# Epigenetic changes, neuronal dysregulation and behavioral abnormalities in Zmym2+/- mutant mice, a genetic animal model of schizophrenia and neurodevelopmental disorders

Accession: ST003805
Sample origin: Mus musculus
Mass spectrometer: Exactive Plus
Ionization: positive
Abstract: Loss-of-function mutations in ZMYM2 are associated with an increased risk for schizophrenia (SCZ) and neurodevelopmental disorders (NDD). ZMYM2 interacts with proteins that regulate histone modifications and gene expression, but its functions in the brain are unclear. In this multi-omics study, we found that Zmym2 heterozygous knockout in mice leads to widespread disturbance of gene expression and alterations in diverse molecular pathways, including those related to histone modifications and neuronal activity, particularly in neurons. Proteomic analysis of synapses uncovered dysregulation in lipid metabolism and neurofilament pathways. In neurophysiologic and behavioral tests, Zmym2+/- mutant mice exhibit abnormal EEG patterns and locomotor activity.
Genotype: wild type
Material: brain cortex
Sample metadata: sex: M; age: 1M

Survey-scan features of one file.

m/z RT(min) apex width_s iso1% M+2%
659.502 9.57 1.2e5 5 - -
744.649 9.57 1.2e5 3 - -
468.390 9.57 7.7e4 7 - -
686.505 9.57 1.2e5 3 - -
236.066 9.57 1.1e5 1 - -
772.664 9.57 1.0e5 12 - -
288.283 9.57 9.2e4 1 - -
647.553 9.57 7.9e4 2 - -
610.541 9.57 7.5e4 15 - -
639.576 9.57 6.4e5 5 - -
703.599 9.57 4.7e5 4 50 -
644.531 9.57 3.8e5 5 - -
602.588 9.57 1.1e5 4 - -
644.562 9.57 9.6e4 3 - -
234.951 9.58 8.5e4 11 - -
288.922 9.58 8.3e4 9 - -
361.274 9.58 2.0e5 3 - -
752.507 9.58 1.3e5 3 - -
556.458 9.58 1.0e5 19 - -
649.517 9.58 8.7e4 3 - -
568.493 9.58 8.5e4 193 - -
805.594 9.59 7.2e5 4 33 -
645.546 9.59 7.1e5 3 41 -
799.669 9.59 2.6e5 4 - -
642.580 9.59 1.7e5 2 - -
718.635 9.59 1.0e5 4 - -
735.515 9.59 7.8e4 2 - -
627.535 9.60 1.3e5 5 - -
887.633 9.60 7.5e4 4 - -
269.211 9.60 7.2e4 3 - -
762.645 9.60 3.4e5 3 53 -
270.978 9.60 9.1e4 5 - -
226.952 9.60 8.6e4 6 - -
767.602 9.61 6.6e5 3 54 -
640.624 9.61 3.3e5 4 - -
564.527 9.61 1.0e5 11 - -
651.532 9.61 7.9e4 3 - -
372.320 9.61 7.8e4 6 - -
846.635 9.61 9.8e4 3 - -
807.614 9.61 8.2e4 2 - -
615.580 9.61 4.2e5 3 40 -
766.655 9.61 3.9e5 4 66 -
302.938 9.61 7.3e4 7 - -
624.641 9.62 5.0e5 3 44 -
628.603 9.62 2.8e5 4 54 -
868.607 9.62 1.8e5 3 55 -
641.627 9.62 1.6e5 4 - -
749.590 9.62 1.2e5 7 - -
430.353 9.62 8.9e4 14 - -
514.411 9.62 8.1e4 22 - -
563.465 9.62 7.3e4 2 - -
651.652 9.62 1.3e5 3 38 -
630.580 9.62 1.3e5 4 48 -
815.710 9.62 1.0e5 2 - -
622.611 9.62 8.5e4 4 - -
405.299 9.62 8.0e4 3 - -
859.519 9.63 1.3e5 4 51 -
414.357 9.63 1.1e5 285 - -
470.384 9.63 1.0e5 26 - -
768.664 9.63 7.4e4 3 - -
774.538 9.64 6.9e5 4 48 -
608.598 9.64 3.0e5 3 43 -
302.269 9.64 1.5e5 292 - -
411.347 9.64 1.3e5 19 - -
862.556 9.64 8.1e4 6 - -
818.592 9.64 5.3e5 9 47 -
794.605 9.64 2.1e5 4 61 -
748.585 9.64 1.7e5 4 - -
836.508 9.64 1.1e5 5 - -
627.575 9.64 1.0e5 2 - -
631.528 9.64 9.7e4 6 - -
458.384 9.64 9.5e4 20 - -
596.526 9.64 9.2e4 26 - -
467.410 9.64 9.1e4 15 - -
768.524 9.64 8.9e4 5 - -
612.520 9.64 7.6e4 13 - -
379.321 9.64 7.2e4 2 - -
558.510 9.65 1.8e5 11 - -
327.290 9.65 1.1e5 26 - -
547.399 9.65 1.0e5 14 - -
330.300 9.65 9.8e4 295 - -
584.489 9.65 8.4e4 22 - -
842.526 9.65 8.2e4 4 - -
241.217 9.65 7.7e4 116 - -
442.389 9.65 1.5e5 11 - -
456.405 9.65 1.4e5 28 - -
467.373 9.65 9.6e4 8 - -
590.587 9.65 9.5e4 2 - -
444.405 9.65 9.2e4 8 - -
874.674 9.65 8.7e4 5 - -
894.634 9.65 8.7e4 4 - -
500.395 9.65 8.5e4 5 - -
369.300 9.65 7.5e4 290 - -
796.620 9.65 2.8e5 5 45 -
828.648 9.65 2.4e5 4 63 -
897.593 9.65 1.4e5 2 - -
689.592 9.65 8.7e4 3 - -
371.327 9.65 8.4e4 23 - -
528.463 9.65 7.8e4 19 - -
813.618 9.66 6.1e5 3 - -
